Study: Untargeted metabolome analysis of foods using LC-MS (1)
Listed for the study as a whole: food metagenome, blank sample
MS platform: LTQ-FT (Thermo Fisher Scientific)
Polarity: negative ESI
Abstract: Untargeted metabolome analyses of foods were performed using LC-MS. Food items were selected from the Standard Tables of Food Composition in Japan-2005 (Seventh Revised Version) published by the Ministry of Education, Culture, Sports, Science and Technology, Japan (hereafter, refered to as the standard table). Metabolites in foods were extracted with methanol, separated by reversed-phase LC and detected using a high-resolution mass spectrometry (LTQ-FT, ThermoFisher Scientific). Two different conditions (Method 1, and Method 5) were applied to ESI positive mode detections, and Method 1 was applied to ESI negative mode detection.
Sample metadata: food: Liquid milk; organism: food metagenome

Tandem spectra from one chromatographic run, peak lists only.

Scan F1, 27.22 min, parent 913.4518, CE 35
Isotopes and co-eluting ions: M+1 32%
# m/z	relative abundance
415.4914	20
526.3629	16
612.5324	25
693.8328	7
711.3005	25
826.6637	28
833.1650	7
851.7115	14
883.6396	29
895.6486	100

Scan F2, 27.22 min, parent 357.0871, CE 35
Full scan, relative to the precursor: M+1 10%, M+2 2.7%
# m/z	relative abundance
209.8929	25
228.1142	32
253.0084	22
274.1491	22
280.3146	31
281.2697	50
312.1254	56
314.2641	17
339.2977	100
340.2562	72

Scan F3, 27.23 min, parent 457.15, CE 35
# m/z	relative abundance
179.1235	12
275.2847	9
296.0010	16
365.1021	22
411.0376	100
412.1421	18
412.9256	20
420.9195	11
438.8456	28
448.0609	20

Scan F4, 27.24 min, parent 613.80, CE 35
# m/z	relative abundance
342.6605	40
523.5371	26
552.9657	39
554.8889	43
567.8627	25
570.0430	34
583.4761	37
595.5773	100
596.3197	38
604.1913	24

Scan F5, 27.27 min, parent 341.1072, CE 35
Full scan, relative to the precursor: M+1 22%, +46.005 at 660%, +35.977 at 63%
# m/z	relative abundance
142.9102	31
179.1204	65
248.9455	85
250.9107	70
253.3164	31
295.2350	32
296.8019	50
304.9436	94
313.0293	31
322.9849	100

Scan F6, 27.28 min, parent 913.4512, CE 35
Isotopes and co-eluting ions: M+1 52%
# m/z	relative abundance
415.2476	35
514.4915	100
526.4260	87
611.5619	44
711.7474	35
808.5795	48
851.7767	76
883.6406	71
895.0443	69
895.6557	91

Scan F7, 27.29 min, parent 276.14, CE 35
# m/z	relative abundance
162.2109	7
162.8824	19
177.0449	7
193.9704	26
217.1367	10
231.8420	55
240.1951	8
246.0081	6
257.9637	100
258.9333	11

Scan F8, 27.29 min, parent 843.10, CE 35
# m/z	relative abundance
375.9464	96
736.7419	76
824.2509	100

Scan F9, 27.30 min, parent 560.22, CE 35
# m/z	relative abundance
218.2510	93
287.9523	10
340.0599	29
351.9134	27
441.9838	19
483.1724	9
512.3776	10
514.0046	100
524.2103	56

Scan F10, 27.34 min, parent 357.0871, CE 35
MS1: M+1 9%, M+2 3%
# m/z	relative abundance
209.1163	30
280.1375	33
297.2264	4
310.8580	24
313.0267	4
339.1347	100

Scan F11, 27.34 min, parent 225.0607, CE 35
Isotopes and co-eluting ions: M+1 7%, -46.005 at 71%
# m/z	relative abundance
179.0042	100
181.1177	14
207.1199	13

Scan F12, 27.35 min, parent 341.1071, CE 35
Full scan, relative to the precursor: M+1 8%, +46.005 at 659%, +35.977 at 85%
# m/z	relative abundance
161.0897	47
178.9451	100
221.0663	24
236.7560	42
255.1115	93
270.9337	35
271.8295	26
295.0345	41
296.0592	93
296.9612	82

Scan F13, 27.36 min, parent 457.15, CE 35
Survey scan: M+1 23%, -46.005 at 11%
# m/z	relative abundance
161.1104	10
179.0710	19
350.8533	11
365.2141	30
399.2192	9
408.9820	10
410.9826	100
411.9189	7
413.3024	13
438.8487	11

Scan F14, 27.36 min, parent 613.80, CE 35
# m/z	relative abundance
423.0593	65
484.4324	49
524.1002	51
525.0541	44
529.0919	100
547.7512	69
567.5987	66
569.5402	85
581.8054	86
595.3974	41

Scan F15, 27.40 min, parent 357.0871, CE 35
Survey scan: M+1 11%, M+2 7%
# m/z	relative abundance
144.0379	13
209.0775	16
268.9773	13
272.9172	12
280.1058	45
286.2209	14
297.2136	39
311.0515	58
329.1956	20
339.1332	100

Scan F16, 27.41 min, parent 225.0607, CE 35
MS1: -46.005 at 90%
# m/z	relative abundance
179.0496	100
181.0934	11
206.9668	12

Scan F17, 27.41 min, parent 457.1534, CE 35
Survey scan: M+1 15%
# m/z	relative abundance
161.0853	51
179.0938	65
230.9883	34
322.9854	29
350.2538	22
365.2863	21
373.1502	19
411.1376	100
429.0349	37
438.9052	23

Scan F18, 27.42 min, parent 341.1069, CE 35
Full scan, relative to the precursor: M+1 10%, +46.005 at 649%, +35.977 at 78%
# m/z	relative abundance
153.0815	18
172.1534	15
178.9669	36
194.9408	19
272.8084	38
295.0966	100
296.9569	47
302.9766	23
305.1031	17
323.1675	51

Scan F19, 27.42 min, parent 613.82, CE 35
# m/z	relative abundance
410.3427	26
414.3384	34
424.0515	22
533.6642	100
553.3946	52
559.7159	30
567.9667	22
587.2221	75
595.7648	43
599.3261	50

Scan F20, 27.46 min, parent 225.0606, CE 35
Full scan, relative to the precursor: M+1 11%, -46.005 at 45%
# m/z	relative abundance
178.9794	100
181.0341	13
206.9438	11

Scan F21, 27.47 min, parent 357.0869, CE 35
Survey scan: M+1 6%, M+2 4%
# m/z	relative abundance
178.9868	9
209.1864	10
241.0191	9
242.1954	12
263.8488	10
279.9644	20
311.1609	72
314.1353	13
336.8388	11
339.2144	100

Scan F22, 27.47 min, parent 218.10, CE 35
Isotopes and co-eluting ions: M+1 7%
# m/z	relative abundance
87.8867	100
146.0226	10

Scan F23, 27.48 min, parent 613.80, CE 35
# m/z	relative abundance
367.2867	100
415.9966	23
437.0876	23
507.4858	29
520.1489	42
528.4608	27
567.9340	45
575.8687	85
583.3290	42
584.4876	51

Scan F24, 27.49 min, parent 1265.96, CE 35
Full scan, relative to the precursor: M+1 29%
# m/z	relative abundance
1005.9824	22
1106.1073	100

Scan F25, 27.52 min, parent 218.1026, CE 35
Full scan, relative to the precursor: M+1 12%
# m/z	relative abundance
87.9659	100
146.1274	12

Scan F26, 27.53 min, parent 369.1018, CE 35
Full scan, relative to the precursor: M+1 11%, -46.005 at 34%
# m/z	relative abundance
323.2096	100

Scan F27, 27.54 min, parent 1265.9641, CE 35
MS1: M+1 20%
# m/z	relative abundance
905.9330	8
1105.9014	100
1244.6267	40

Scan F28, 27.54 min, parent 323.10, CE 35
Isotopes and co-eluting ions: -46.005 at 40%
# m/z	relative abundance
112.9664	28
154.9679	9
160.9913	63
221.1617	26
233.1389	10
235.1182	11
249.0874	29
277.1046	100
278.9588	10
305.1870	49

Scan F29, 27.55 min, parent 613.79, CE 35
# m/z	relative abundance
271.1068	40
381.3931	100
454.3405	23
483.1696	53
553.2918	43
567.9515	100
581.1280	21
591.7391	22
594.8373	32
595.5337	36

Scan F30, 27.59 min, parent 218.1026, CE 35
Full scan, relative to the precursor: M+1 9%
# m/z	relative abundance
87.8934	100
146.0857	10

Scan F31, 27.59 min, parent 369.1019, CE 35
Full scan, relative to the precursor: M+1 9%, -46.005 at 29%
# m/z	relative abundance
323.1657	100
351.0301	5

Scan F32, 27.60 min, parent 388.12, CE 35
# m/z	relative abundance
144.0744	12
161.0363	68
161.9727	61
179.1067	11
264.0507	16
293.0043	15
341.9967	100
343.9970	23
355.3440	19
370.9013	25

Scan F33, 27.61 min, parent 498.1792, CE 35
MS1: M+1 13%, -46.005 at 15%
# m/z	relative abundance
261.9313	26
272.1657	100
323.1445	24
380.3625	44
451.9665	91
453.8853	42
462.1399	93
464.3699	29
480.0600	31
489.8677	20

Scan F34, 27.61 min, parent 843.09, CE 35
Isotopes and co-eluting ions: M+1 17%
# m/z	relative abundance
691.0740	19
719.5811	63
723.6047	100
750.4719	71
796.3100	35
802.8158	18
806.3467	29
824.1931	40
825.5281	45
826.6086	31

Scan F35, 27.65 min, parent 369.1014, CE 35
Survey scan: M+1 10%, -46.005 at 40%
# m/z	relative abundance
323.1950	100
351.0221	6

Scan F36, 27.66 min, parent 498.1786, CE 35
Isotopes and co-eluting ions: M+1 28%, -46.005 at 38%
# m/z	relative abundance
220.1260	11
368.0966	12
395.9953	14
407.9868	9
419.2640	13
451.9161	100
453.1468	14
454.4365	12
474.8731	10
480.2143	22

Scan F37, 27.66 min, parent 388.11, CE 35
# m/z	relative abundance
161.0475	56
161.8994	32
264.0218	16
282.0398	23
341.0086	13
341.9075	100
342.7691	22
349.9280	16
352.2166	40
353.0954	29

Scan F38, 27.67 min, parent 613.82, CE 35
# m/z	relative abundance
443.0980	52
483.8829	11
515.1519	51
518.9550	39
520.7761	53
543.1514	100
548.1884	14
554.1766	84
569.6528	22
605.6331	23

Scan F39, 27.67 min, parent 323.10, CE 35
# m/z	relative abundance
113.0413	26
130.9204	17
142.9985	35
160.9509	21
179.0887	25
252.2763	22
277.0539	100
279.1417	27
305.2089	71
305.9672	19

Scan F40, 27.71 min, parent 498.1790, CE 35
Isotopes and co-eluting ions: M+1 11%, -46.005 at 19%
# m/z	relative abundance
143.0683	35
307.9933	37
352.9391	45
434.7464	18
437.9013	39
451.6653	84
452.3680	100
462.1556	16
479.6527	19
480.4778	24

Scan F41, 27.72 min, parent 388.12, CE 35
# m/z	relative abundance
161.1209	16
162.0168	32
179.0781	12
330.0217	7
341.9466	100
342.8091	7
352.0700	19
352.9922	12
357.8490	14
369.9986	21

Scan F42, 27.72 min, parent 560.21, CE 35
# m/z	relative abundance
218.0603	100
446.3849	5
464.0521	9
478.2359	9
492.9572	10
516.2592	10
523.9150	15
542.1571	39
542.9916	10
550.8058	8

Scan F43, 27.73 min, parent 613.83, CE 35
# m/z	relative abundance
271.1385	23
513.4564	31
523.9267	31
554.1601	35
566.5759	100
567.5439	30
569.5791	66
577.9471	17
590.5496	41
597.0214	33

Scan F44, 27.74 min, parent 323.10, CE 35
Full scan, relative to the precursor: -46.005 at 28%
# m/z	relative abundance
101.0424	30
143.0338	15
178.8481	26
191.9934	15
225.2106	17
230.9183	28
235.2487	12
277.0369	100
278.9535	16
305.0805	20

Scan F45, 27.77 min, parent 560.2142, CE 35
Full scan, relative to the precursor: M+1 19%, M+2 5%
# m/z	relative abundance
218.0717	100
319.0872	13
341.0314	6
488.0303	6
513.9460	15
540.6207	21
542.0913	14
542.8253	11

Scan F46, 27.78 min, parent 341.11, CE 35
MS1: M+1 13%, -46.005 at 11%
# m/z	relative abundance
131.9444	13
142.9984	13
179.1718	17
246.9885	14
248.1614	10
295.1376	100
296.9819	54
305.1614	23
313.2736	16
322.9398	60

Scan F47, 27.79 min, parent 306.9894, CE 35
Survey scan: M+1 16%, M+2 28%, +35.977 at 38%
# m/z	relative abundance
271.0520	100

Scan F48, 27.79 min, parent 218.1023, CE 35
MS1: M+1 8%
# m/z	relative abundance
88.0027	100
88.9750	66
108.9810	4
146.1324	17
147.0585	19
175.1295	9
201.0505	13
201.9254	22
203.9983	5

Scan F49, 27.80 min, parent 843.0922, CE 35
# m/z	relative abundance
542.6144	35
582.5821	37
635.3516	27
658.8296	98
710.3044	15
723.0786	45
758.2941	19
778.7964	44
825.6850	100

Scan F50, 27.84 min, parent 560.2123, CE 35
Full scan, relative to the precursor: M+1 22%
# m/z	relative abundance
218.1382	100
303.3720	7
333.9351	5
340.9789	11
410.0010	6
455.8702	9
464.2340	5
479.5084	12
514.1383	27

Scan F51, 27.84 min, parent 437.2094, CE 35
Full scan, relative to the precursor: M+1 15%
# m/z	relative abundance
218.0734	100

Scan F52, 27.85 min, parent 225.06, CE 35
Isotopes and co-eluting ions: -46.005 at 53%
# m/z	relative abundance
179.0240	100
181.0896	91
206.9742	13

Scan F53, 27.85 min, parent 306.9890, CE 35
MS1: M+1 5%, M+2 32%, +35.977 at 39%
# m/z	relative abundance
271.0851	100

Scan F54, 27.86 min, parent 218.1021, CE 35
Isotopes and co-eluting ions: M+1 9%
# m/z	relative abundance
87.9223	100
88.9555	62
145.9595	7
147.0178	10
201.0779	8
201.8882	11

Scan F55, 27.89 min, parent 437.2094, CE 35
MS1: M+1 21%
# m/z	relative abundance
218.0947	100

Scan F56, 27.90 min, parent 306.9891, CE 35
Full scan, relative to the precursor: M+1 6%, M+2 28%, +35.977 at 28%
# m/z	relative abundance
271.0148	100

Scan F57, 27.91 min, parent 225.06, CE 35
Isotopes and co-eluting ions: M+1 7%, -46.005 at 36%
# m/z	relative abundance
178.9091	88
181.1160	100
207.0616	10

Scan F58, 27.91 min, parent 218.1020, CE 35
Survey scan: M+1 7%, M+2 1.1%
# m/z	relative abundance
87.9688	100
88.9515	55
146.1086	6
147.0481	5
201.2529	6
201.9689	5

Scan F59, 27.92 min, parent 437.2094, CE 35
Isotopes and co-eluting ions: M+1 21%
# m/z	relative abundance
218.0931	74
219.1504	100
270.1256	5
272.0446	7
279.0941	5
340.1310	7
388.6899	9
392.2279	11
402.1528	7
421.4121	7

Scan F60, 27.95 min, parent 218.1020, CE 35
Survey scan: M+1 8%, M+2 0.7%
# m/z	relative abundance
87.8968	100
146.0834	13

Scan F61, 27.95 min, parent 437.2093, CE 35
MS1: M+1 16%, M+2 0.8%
# m/z	relative abundance
218.0726	100

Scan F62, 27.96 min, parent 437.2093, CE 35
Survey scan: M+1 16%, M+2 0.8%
# m/z	relative abundance
218.0685	100
219.2050	82
392.2307	7

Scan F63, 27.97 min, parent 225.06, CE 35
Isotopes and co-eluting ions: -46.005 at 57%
# m/z	relative abundance
178.9693	79
181.1285	100
207.0811	17

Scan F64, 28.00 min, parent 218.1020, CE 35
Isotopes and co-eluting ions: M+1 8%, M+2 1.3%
# m/z	relative abundance
87.8979	100
146.0654	11

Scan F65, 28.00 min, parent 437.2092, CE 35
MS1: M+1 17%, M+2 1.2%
# m/z	relative abundance
218.0989	100
219.1869	63

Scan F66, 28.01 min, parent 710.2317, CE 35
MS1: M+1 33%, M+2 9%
# m/z	relative abundance
272.0773	13
491.1922	100
524.1704	4
667.9863	8
691.9561	15

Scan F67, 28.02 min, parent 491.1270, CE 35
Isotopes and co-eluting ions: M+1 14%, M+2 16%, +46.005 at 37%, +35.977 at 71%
# m/z	relative abundance
270.0934	13
271.1022	8
272.0767	100

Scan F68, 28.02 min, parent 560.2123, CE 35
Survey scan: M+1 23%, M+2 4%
# m/z	relative abundance
218.1041	67
219.1643	100
342.1492	12
353.0563	19
371.2916	9
399.0398	19
462.9849	28
515.4628	14
517.4743	24
543.2225	22

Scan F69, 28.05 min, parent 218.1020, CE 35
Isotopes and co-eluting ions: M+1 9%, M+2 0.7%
# m/z	relative abundance
87.8690	100
146.0336	11

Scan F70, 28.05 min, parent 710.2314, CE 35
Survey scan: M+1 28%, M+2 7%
# m/z	relative abundance
272.0175	8
490.5657	17
491.2487	100
638.9367	5
666.1865	9
680.2960	13

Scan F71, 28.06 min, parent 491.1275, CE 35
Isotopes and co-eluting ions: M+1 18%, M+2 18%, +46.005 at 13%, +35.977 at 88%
# m/z	relative abundance
270.0826	17
271.0873	12
272.0566	100

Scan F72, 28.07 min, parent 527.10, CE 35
# m/z	relative abundance
272.0652	6
308.1007	100
481.1603	8
495.1464	7
499.1615	5

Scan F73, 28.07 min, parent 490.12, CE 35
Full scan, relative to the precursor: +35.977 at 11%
# m/z	relative abundance
168.9787	5
271.0579	100
472.1891	8

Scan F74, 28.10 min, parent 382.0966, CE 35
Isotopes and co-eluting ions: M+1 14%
# m/z	relative abundance
115.0761	6
134.0306	13
206.1096	100
232.0300	4
250.1181	44
266.2014	24
336.2598	9
337.9588	4
346.1318	12
364.1448	9

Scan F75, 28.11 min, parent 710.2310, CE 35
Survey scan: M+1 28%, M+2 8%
# m/z	relative abundance
269.9566	5
272.1298	24
491.2637	100
590.0035	7
679.5170	9

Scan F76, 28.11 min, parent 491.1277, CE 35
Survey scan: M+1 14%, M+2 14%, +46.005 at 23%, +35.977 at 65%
# m/z	relative abundance
270.1251	14
271.1191	25
272.0495	100

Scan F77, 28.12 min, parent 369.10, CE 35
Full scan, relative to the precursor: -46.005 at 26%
# m/z	relative abundance
323.1737	100
351.0882	4

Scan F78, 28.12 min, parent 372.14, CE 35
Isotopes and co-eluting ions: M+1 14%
# m/z	relative abundance
312.2098	100

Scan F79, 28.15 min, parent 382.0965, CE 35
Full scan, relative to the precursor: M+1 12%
# m/z	relative abundance
133.9419	25
206.0660	100
250.1312	31
266.2389	16
336.1642	6
364.1957	7

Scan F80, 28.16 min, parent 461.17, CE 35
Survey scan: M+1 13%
# m/z	relative abundance
242.1710	100

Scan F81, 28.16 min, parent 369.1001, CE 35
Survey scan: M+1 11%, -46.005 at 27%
# m/z	relative abundance
323.1651	100
350.9986	7

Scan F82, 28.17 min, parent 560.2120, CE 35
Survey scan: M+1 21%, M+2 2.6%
# m/z	relative abundance
218.1685	100
219.1261	34
308.9180	7
340.8768	11
405.3893	13
475.8047	13
512.5712	18
515.3428	25
516.5160	16
531.9583	8

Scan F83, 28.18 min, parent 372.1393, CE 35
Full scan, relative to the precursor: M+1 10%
# m/z	relative abundance
312.2343	100
328.1401	5

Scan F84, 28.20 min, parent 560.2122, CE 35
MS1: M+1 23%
# m/z	relative abundance
218.1124	100
478.2540	13
536.3186	16
541.5897	8
542.2824	7
550.8179	4

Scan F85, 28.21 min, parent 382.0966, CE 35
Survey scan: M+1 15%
# m/z	relative abundance
133.9674	20
206.0387	100
250.1551	32
266.2064	17
336.1213	5

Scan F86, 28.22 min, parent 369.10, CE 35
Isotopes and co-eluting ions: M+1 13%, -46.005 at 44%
# m/z	relative abundance
323.1840	100
351.0213	7

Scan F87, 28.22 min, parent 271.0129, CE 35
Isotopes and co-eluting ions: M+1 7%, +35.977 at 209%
# m/z	relative abundance
168.9439	43
170.9139	24
186.9319	4
199.0437	19
201.0911	5
224.9730	5
227.0493	5
240.9982	100

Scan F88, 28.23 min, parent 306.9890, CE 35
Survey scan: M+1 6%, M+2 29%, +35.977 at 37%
# m/z	relative abundance
178.0117	9
263.9160	4
271.0183	10
272.1076	100

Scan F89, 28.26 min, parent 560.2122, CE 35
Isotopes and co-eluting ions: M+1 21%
# m/z	relative abundance
218.1871	100
336.9675	10
399.4318	5
423.0484	6
486.9255	4
500.1376	6
513.9053	8
541.9521	14
542.6323	12
551.2369	48

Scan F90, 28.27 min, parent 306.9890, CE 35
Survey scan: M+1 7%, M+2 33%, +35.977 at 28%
# m/z	relative abundance
271.0251	100

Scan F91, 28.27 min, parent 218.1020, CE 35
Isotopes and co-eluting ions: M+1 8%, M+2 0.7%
# m/z	relative abundance
70.9380	4
87.9018	100
88.9292	61
200.9778	8
201.8895	12

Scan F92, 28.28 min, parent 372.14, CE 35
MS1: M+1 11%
# m/z	relative abundance
312.1996	100
328.2156	5

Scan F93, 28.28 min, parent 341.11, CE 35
# m/z	relative abundance
143.0923	7
161.0669	25
249.1265	9
251.1425	11
295.0762	100
296.2050	32
296.9084	100
304.9293	84
323.0308	25
327.0211	22

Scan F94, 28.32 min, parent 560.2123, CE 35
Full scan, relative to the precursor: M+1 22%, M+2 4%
# m/z	relative abundance
218.1631	58
422.7393	10
447.5494	10
530.3469	7
536.0287	15
542.0311	30
543.0998	12
545.3770	9
551.0272	100
551.8660	8

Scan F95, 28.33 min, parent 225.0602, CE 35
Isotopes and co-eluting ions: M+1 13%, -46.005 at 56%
# m/z	relative abundance
165.0933	6
178.9350	100
181.1015	18
207.0086	23

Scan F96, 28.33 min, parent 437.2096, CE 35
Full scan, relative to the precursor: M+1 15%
# m/z	relative abundance
218.1226	100
345.0674	5
391.0766	6
393.0700	7
418.8234	5

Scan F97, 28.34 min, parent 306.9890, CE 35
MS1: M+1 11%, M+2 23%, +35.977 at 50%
# m/z	relative abundance
271.1081	100

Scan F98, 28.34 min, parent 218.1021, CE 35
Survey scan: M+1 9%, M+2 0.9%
# m/z	relative abundance
87.9547	100
88.9830	72
109.0035	4
146.1577	9
146.9979	15
175.0802	4
182.8717	6

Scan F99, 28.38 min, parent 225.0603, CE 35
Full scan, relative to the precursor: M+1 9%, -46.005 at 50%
# m/z	relative abundance
165.0435	7
179.0058	100
181.1943	22
207.1125	13

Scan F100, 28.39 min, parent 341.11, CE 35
# m/z	relative abundance
207.1214	15
218.1331	13
233.0849	13
243.0808	26
246.9908	34
295.0420	100
297.1871	43
305.1818	24
322.7524	13
332.0583	14
